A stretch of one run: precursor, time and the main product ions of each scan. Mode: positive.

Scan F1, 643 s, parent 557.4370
143.083 11
146.115 7
162.079 6
175.147 9
178.090 6
189.125 9
371.101 7
397.391 6
399.316 11
554.485 10
555.367 15
555.504 8
555.564 8
557.439 100

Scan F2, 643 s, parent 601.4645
193.095 8
232.211 8
243.184 10
271.115 8
276.156 7
314.277 8
390.331 8
421.276 7
599.304 8
599.419 10
599.433 10
599.451 13
599.513 9
601.465 100

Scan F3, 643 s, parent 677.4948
184.074 16
193.088 19
221.081 12
233.081 11
237.075 10
239.091 35
257.111 8
337.106 9
338.338 9
505.274 12
521.443 9
617.406 12
675.468 11
677.494 100

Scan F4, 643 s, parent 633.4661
243.120 12
319.216 7
333.170 5
340.416 8
505.794 8
511.405 8
630.502 5
631.463 13
633.469 100

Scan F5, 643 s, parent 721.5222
156.945 7
158.120 6
184.073 34
254.259 7
259.003 6
462.257 6
495.265 8
508.298 6
607.379 6
663.446 14
685.432 11
718.971 6
719.624 7
721.521 100

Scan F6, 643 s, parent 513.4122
105.062 6
131.084 6
143.081 4
149.136 6
180.101 4
257.244 6
273.132 7
453.775 5
489.807 9
495.388 5
510.492 4
511.349 8
513.411 100

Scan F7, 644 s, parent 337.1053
109.100 3
129.161 3
142.126 3
149.131 3
163.148 5
184.168 3
265.253 5
280.281 3
293.174 5
317.292 3
320.297 3
321.314 14
322.313 3
337.105 100

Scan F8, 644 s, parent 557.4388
135.116 6
144.107 7
146.119 8
147.118 7
149.131 5
162.076 7
179.183 6
397.381 6
554.490 8
554.552 6
555.370 12
555.483 9
555.552 9
557.438 100

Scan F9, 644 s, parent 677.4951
184.075 7
237.080 7
238.078 10
239.094 20
257.108 8
294.134 10
337.104 8
365.136 10
391.281 6
421.250 8
505.275 6
674.463 17
675.457 17
677.497 100

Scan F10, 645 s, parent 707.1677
184.074 19
185.079 9
223.073 12
224.139 8
285.012 8
300.066 8
337.110 9
357.064 10
371.103 14
373.100 8
447.118 9
448.119 9
705.497 9
707.167 100

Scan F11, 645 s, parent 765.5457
121.100 7
133.108 8
184.072 28
187.016 7
209.111 8
219.139 13
705.543 6
720.019 7
761.577 23
762.517 7
762.609 7
763.475 9
763.575 8
765.547 100

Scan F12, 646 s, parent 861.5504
415.176 85
416.178 38
471.239 82
472.241 43
527.301 100
528.302 31
619.286 21
637.300 34
638.301 21
693.360 67
694.364 48
731.414 35
749.427 57
750.428 22

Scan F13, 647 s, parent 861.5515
163.112 24
415.176 100
416.181 23
471.238 64
472.241 25
527.301 82
528.302 26
583.362 17
637.301 32
693.363 85
694.368 30
731.411 27
749.426 50
750.429 26

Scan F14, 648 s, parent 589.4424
177.054 4
185.086 4
195.882 3
211.063 3
213.077 9
293.056 3
305.169 3
367.128 5
399.270 4
421.263 5
479.262 4
533.391 3
587.418 3
589.445 100

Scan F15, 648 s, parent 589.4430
180.105 4
199.099 3
211.059 8
213.073 5
303.165 3
307.112 4
337.162 4
421.259 4
463.310 5
479.270 4
481.260 4
587.410 3
587.541 7
589.443 100

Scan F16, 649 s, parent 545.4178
125.094 5
140.137 5
176.092 7
186.117 5
266.264 5
285.022 5
361.214 7
419.276 11
420.282 5
510.812 5
542.490 17
543.497 14
543.565 6
545.417 100

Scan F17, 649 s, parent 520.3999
149.098 10
190.128 11
191.111 10
208.063 10
209.118 8
250.144 45
251.140 9
278.194 7
296.152 9
366.236 7
517.845 9
518.366 10
518.416 9
520.400 100

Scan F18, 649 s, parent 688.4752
187.076 14
205.087 60
233.083 30
251.093 100
269.102 55
325.164 25
407.169 19
519.292 36
576.345 13
631.413 26
632.419 12
685.433 20
686.452 33
688.474 77

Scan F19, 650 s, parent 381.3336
358.016 6
379.318 14
381.335 100

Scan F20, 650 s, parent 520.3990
149.096 16
163.110 6
190.122 8
191.111 12
238.220 6
250.140 17
251.146 10
278.143 21
296.152 11
408.274 8
517.371 8
518.376 16
518.442 6
520.398 100

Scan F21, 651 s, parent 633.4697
142.059 3
155.069 3
170.086 1
215.086 1
240.136 1
287.152 1
314.911 1
382.343 1
446.328 1
465.371 1
507.336 1
508.337 2
631.433 1
633.471 100

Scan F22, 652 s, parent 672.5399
205.090 24
237.112 36
247.209 28
250.142 32
251.091 60
269.106 100
293.173 29
325.165 52
326.171 25
381.331 24
456.294 26
529.366 25
655.503 24
672.538 73

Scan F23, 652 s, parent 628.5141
165.096 37
289.254 56
360.213 39
431.252 42
483.337 49
485.350 92
486.348 65
611.487 34
612.503 68
624.627 49
626.387 43
626.437 45
626.528 41
628.518 100

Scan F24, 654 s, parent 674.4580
133.083 25
154.080 27
162.101 26
200.102 31
215.092 31
250.144 35
312.112 27
315.155 35
337.132 27
361.230 26
365.143 32
605.406 69
672.538 55
674.460 100

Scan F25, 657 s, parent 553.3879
133.016 8
155.081 21
180.105 8
184.131 9
279.161 6
395.366 6
485.797 7
511.225 10
550.470 6
550.622 21
551.455 12
551.501 8
551.628 12
553.387 100

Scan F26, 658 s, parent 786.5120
184.074 19
282.150 12
300.158 10
318.172 21
328.157 10
346.167 37
347.168 8
364.177 10
554.339 9
614.368 17
726.496 12
727.506 10
728.526 8
786.513 100

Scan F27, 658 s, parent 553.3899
147.874 5
155.079 10
172.117 5
282.280 7
283.291 5
299.316 5
403.169 5
515.403 7
550.462 5
551.266 4
551.360 12
551.448 9
551.628 5
553.390 100

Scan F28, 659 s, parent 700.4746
122.100 8
184.074 14
292.151 13
302.138 11
318.170 8
320.148 17
321.158 10
416.207 10
446.260 8
476.222 9
528.331 14
532.886 8
640.458 20
700.476 100

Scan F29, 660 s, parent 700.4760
246.149 5
256.135 7
274.145 10
292.153 11
320.150 27
321.154 5
337.105 5
416.204 6
528.330 11
529.331 6
589.357 6
640.452 15
641.458 8
700.476 100

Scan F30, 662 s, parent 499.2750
109.065 8
109.099 6
149.135 6
181.050 31
182.054 7
199.061 10
255.121 18
393.955 8
456.310 5
473.861 8
496.344 9
497.355 17
499.276 100

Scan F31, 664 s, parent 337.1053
95.087 4
140.109 5
291.183 5
321.299 4
321.324 6
335.184 5
335.328 10
337.106 100

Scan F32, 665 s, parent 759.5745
169.088 4
184.071 7
519.369 8
520.362 4
535.328 5
536.330 7
582.911 3
583.324 4
645.370 4
647.453 30
648.454 8
649.452 10
718.446 4
759.573 100

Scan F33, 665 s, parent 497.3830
109.064 21
153.058 30
181.051 100
182.053 13
199.062 61
200.064 24
255.123 89
256.127 8
311.184 11
383.215 9
455.306 8
471.795 8
494.545 10
495.343 15

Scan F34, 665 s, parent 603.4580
109.075 8
109.100 8
124.088 6
156.080 7
193.124 6
225.074 7
437.230 6
490.311 8
519.358 15
600.429 11
600.501 12
601.449 9
601.474 8
603.457 100

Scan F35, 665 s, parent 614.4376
169.167 2
212.240 4
277.124 5
337.106 4
372.188 4
390.191 7
391.191 4
446.249 4
502.313 26
503.321 9
558.381 3
611.447 6
612.595 5
614.440 100

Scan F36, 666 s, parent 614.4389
316.116 4
333.168 2
373.178 2
390.187 15
391.194 4
392.197 4
428.236 5
446.250 3
447.243 3
502.314 45
503.318 19
504.320 3
558.363 3
614.440 100

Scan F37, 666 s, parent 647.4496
156.101 3
337.106 5
390.264 3
405.188 3
423.199 9
424.196 6
517.315 4
535.323 16
536.324 4
644.418 3
644.606 2
645.342 3
645.476 4
647.452 100

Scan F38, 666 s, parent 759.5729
184.072 10
185.092 4
295.188 5
406.200 5
423.195 4
441.259 4
517.314 5
519.364 8
535.319 8
547.339 4
614.442 6
647.452 19
648.454 8
759.572 100

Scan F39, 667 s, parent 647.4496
311.076 4
337.107 11
338.112 2
405.184 5
423.200 15
424.200 4
432.351 2
517.315 4
535.325 32
536.325 10
537.334 3
639.729 3
645.491 6
647.452 100

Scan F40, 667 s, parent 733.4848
184.077 8
185.079 11
221.231 7
225.078 9
235.061 9
561.337 18
562.335 7
621.360 9
622.361 8
622.405 7
673.464 7
674.453 9
731.525 7
733.483 100

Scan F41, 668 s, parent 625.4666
163.076 18
164.080 9
181.048 32
207.063 14
209.078 18
235.061 23
253.073 100
271.083 29
273.083 9
311.297 12
372.286 9
383.209 17
598.601 10
623.620 30

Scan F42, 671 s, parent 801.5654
146.983 6
184.072 9
309.097 6
483.277 5
533.393 5
631.419 5
745.486 8
799.548 9
801.571 100

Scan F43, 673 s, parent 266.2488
73.047 10
122.095 8
133.103 8
136.109 6
164.139 8
248.245 22
251.121 7
264.151 7
264.213 7
266.249 100

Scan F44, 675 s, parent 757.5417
243.203 6
311.271 8
311.712 6
405.361 8
517.301 8
596.487 7
647.447 6
662.168 5
712.379 29
713.388 17
754.592 6
755.502 7
755.702 5
757.543 100

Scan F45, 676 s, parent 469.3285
260.028 6
467.243 4
469.329 100

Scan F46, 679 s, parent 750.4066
693.347 5
694.354 2
695.347 2
709.380 100
710.383 43
711.380 47
712.381 20
713.385 3

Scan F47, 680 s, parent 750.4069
693.350 4
695.349 2
709.383 100
710.385 38
711.383 47
712.384 17
713.386 3

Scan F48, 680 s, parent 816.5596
259.098 31
287.101 23
293.172 34
305.104 65
316.159 24
323.113 81
340.358 28
699.487 20
757.529 25
759.502 35
760.505 21
813.562 33
814.553 47
816.562 100

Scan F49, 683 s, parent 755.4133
695.349 4
696.349 2
709.380 3
710.385 29
711.382 100
712.383 42
713.385 14
714.387 2

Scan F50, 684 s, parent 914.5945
332.186 15
364.157 10
378.192 17
400.180 9
418.180 20
428.246 8
456.303 8
474.277 11
497.297 8
855.607 9
856.584 8
911.609 7
912.624 12
914.596 100

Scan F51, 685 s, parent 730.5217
217.088 15
233.082 17
235.099 15
251.093 14
279.089 100
297.099 21
353.160 13
561.337 35
562.347 16
621.364 25
673.462 54
674.466 22
675.481 13
730.522 51

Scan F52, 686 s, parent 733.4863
217.087 7
235.097 10
251.094 9
261.078 7
279.088 28
297.098 14
561.335 13
621.359 17
622.364 9
673.468 18
674.466 11
730.521 16
731.529 11
733.487 100

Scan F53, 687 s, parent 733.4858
207.101 11
233.082 8
251.092 8
261.076 14
279.088 37
280.093 10
297.096 13
561.338 14
621.361 8
673.465 23
674.470 11
730.522 11
731.522 12
733.485 100

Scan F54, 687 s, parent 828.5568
174.137 9
254.151 9
261.150 11
306.162 9
334.168 11
335.163 8
374.162 20
504.302 8
656.404 12
670.638 9
768.539 11
825.557 10
826.635 12
828.560 100

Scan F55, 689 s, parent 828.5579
306.169 14
330.167 8
334.168 17
346.169 8
374.162 13
392.168 11
601.378 15
656.413 19
658.409 10
716.445 9
768.530 18
769.545 8
770.555 12
828.559 100

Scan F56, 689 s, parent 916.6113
314.175 22
318.166 9
321.125 12
332.186 17
360.180 12
376.185 9
378.187 18
382.162 10
575.406 8
856.588 13
857.578 13
912.639 10
914.590 61
916.611 100

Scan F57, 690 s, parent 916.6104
303.165 10
313.194 11
324.154 8
332.185 22
360.177 12
376.180 8
378.192 15
398.491 9
400.176 12
856.602 11
857.595 12
912.657 8
914.595 35
916.613 100

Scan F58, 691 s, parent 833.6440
277.108 12
288.162 13
295.115 20
334.168 9
658.430 9
661.400 10
719.444 13
770.546 12
773.516 12
774.517 11
829.561 17
830.575 100
831.574 66
833.642 25

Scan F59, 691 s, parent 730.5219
233.081 27
237.073 35
251.095 28
261.078 31
279.087 82
294.134 20
297.098 26
391.283 24
561.342 19
673.466 32
674.466 16
728.003 21
728.513 36
730.527 100

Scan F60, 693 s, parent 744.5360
234.144 10
235.149 8
251.092 19
253.072 6
443.284 7
458.263 6
576.362 7
630.396 18
632.417 18
687.464 7
693.349 9
709.383 100
742.526 43
744.538 92

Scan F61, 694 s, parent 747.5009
177.094 5
205.087 7
251.094 13
252.094 6
575.349 4
687.476 4
688.477 4
709.381 100
710.384 35
711.381 26
712.391 4
744.541 9
745.545 6
747.501 39

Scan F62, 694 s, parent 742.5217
205.092 10
223.098 8
251.093 34
269.104 11
280.158 8
460.272 7
463.225 11
518.276 10
521.276 8
575.352 12
630.397 23
632.415 9
740.562 14
742.524 100

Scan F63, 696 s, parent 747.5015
205.087 16
223.098 7
251.094 73
252.097 7
269.103 16
575.355 12
635.383 10
687.482 17
709.383 58
710.385 27
711.381 25
744.542 17
745.547 11
747.504 100

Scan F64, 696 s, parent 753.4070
221.086 9
239.097 7
355.072 7
359.031 6
503.109 6
648.477 6
693.346 7
709.382 100
710.384 72
711.383 75
712.386 41
713.384 12
749.516 19
750.517 11

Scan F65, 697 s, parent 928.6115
280.173 9
326.173 21
345.187 11
354.178 12
372.188 16
380.117 8
390.192 27
391.191 13
757.459 13
868.594 12
869.601 9
870.595 9
925.662 24
928.615 100

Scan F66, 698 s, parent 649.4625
149.060 8
195.063 10
213.074 22
305.173 9
365.196 10
423.202 22
477.326 11
535.329 25
536.327 13
537.341 13
589.452 12
590.445 13
647.451 87
649.461 100

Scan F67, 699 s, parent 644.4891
137.061 17
193.049 31
211.059 22
213.076 58
229.079 17
235.072 18
253.068 23
363.179 18
391.278 18
423.197 28
475.302 21
476.306 25
535.321 100
644.480 33

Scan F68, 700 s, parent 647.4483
193.050 10
211.061 21
213.079 7
363.177 14
364.181 9
423.200 17
475.301 19
476.305 7
535.324 37
536.325 11
537.339 6
587.431 7
645.501 6
647.450 100

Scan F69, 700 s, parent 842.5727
217.103 7
300.161 9
310.144 7
318.174 8
319.167 7
346.167 22
364.179 7
558.314 7
611.409 10
722.545 6
782.560 13
839.607 15
840.632 7
842.573 100

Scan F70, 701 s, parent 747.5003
205.086 12
233.082 13
251.092 65
252.091 13
269.104 24
572.388 13
684.517 27
687.479 15
709.381 41
710.381 16
711.380 19
744.538 100
745.542 87
747.504 99

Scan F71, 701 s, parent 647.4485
137.061 9
165.055 7
193.053 9
211.061 11
213.079 5
251.051 5
423.199 12
474.292 6
475.302 13
535.324 17
536.331 5
587.434 11
645.473 5
647.450 100

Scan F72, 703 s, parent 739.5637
216.139 53
234.149 57
251.096 72
262.140 43
308.150 79
381.224 73
458.246 52
553.380 47
572.396 53
575.432 79
576.434 49
632.416 82
684.517 85
739.557 100

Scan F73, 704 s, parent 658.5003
179.070 37
207.067 18
225.076 100
226.081 19
377.193 22
437.213 43
467.339 13
489.317 21
544.359 18
549.340 78
550.345 24
601.446 30
656.486 40
658.500 61

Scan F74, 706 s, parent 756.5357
256.134 7
274.141 6
292.161 7
302.137 7
320.151 28
321.158 10
584.388 10
585.387 6
644.416 14
645.406 6
696.511 7
711.375 6
712.383 10
756.537 100

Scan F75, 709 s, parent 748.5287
182.089 13
251.092 20
302.142 10
320.150 21
358.220 13
442.275 11
666.525 15
688.518 17
709.381 54
710.384 23
711.378 13
712.380 14
745.528 13
748.531 100

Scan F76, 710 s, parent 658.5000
179.071 10
207.066 29
225.078 100
226.079 14
243.084 9
337.202 10
377.199 18
434.253 13
489.321 30
490.322 9
546.373 25
549.339 25
601.445 23
658.502 85

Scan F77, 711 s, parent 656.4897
179.068 31
207.066 52
225.076 100
226.082 24
264.120 39
376.247 28
432.231 23
437.215 30
530.383 22
544.354 24
546.378 50
547.378 27
549.339 78
656.491 75

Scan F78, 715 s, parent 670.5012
177.080 4
334.123 5
335.127 3
446.251 27
447.254 10
497.367 3
558.377 34
559.376 14
560.389 5
609.556 5
667.481 5
670.502 100

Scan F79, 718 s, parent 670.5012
122.100 2
334.126 7
350.217 2
446.250 18
447.255 6
448.271 2
558.377 28
558.453 2
559.377 10
560.388 4
601.488 2
659.478 2
666.776 2
670.503 100

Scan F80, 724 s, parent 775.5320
113.062 5
265.079 6
267.081 9
283.289 8
512.345 7
553.271 6
607.338 7
663.404 32
664.413 8
665.410 6
717.517 5
720.446 7
773.532 6
775.533 100

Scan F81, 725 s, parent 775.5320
200.136 5
265.076 8
267.088 8
279.160 7
286.098 8
341.161 6
551.293 6
605.400 5
606.415 7
663.410 14
663.483 5
718.530 6
773.608 8
775.533 100

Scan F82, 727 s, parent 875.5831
259.096 15
260.102 15
287.091 12
305.103 52
323.115 41
324.117 10
379.164 14
703.435 13
813.592 10
815.556 24
857.622 12
872.622 44
873.623 47
875.585 100

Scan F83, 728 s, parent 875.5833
231.098 6
259.101 10
305.101 17
323.112 22
446.265 6
703.426 6
755.535 6
812.594 8
815.564 22
816.558 13
817.591 8
872.615 44
873.626 35
875.582 100

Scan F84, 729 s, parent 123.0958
93.056 23
94.063 22
106.065 100
107.072 46
108.076 26
121.088 12
123.096 37

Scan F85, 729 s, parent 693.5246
185.090 7
292.950 7
321.164 7
411.272 5
690.456 6
690.526 6
691.463 8
691.514 7
691.952 5
693.525 100

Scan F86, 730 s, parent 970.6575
333.096 32
351.114 35
352.109 15
361.182 15
400.169 17
403.277 18
418.183 69
419.194 14
798.515 22
801.540 19
910.650 19
913.670 25
968.505 21
970.666 100

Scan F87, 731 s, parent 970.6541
250.154 18
305.108 55
327.180 21
333.098 21
351.110 45
356.199 24
400.181 21
418.185 27
501.335 20
801.540 23
861.593 26
911.637 21
913.672 38
970.661 100

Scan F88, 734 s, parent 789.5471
179.117 7
235.090 9
279.086 18
505.278 8
617.400 7
675.475 9
677.421 19
678.433 8
679.468 8
785.549 9
786.041 10
786.583 25
787.594 20
789.550 100

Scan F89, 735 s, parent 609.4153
369.198 2
441.226 3
606.356 1
606.422 2
607.425 1
607.580 1
609.417 100

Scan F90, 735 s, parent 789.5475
235.095 5
279.083 13
561.336 6
565.300 7
617.418 6
674.461 9
677.421 20
678.426 9
679.444 6
729.526 9
731.527 6
786.583 26
787.584 21
789.547 100

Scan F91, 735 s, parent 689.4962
353.117 8
421.249 5
465.246 15
466.255 7
577.369 36
578.374 8
579.381 13
685.444 5
686.443 8
686.578 9
687.000 6
687.516 27
687.646 9
689.497 100

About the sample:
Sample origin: Tunicata
Instrument: Bruker Maxis qTOF
Preparation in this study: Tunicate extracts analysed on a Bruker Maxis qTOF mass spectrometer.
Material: tunicate extract
Setting: South Africa marine collection
Method: Bruker Maxis qTOF
Title: South African Tunicate Collection
Repository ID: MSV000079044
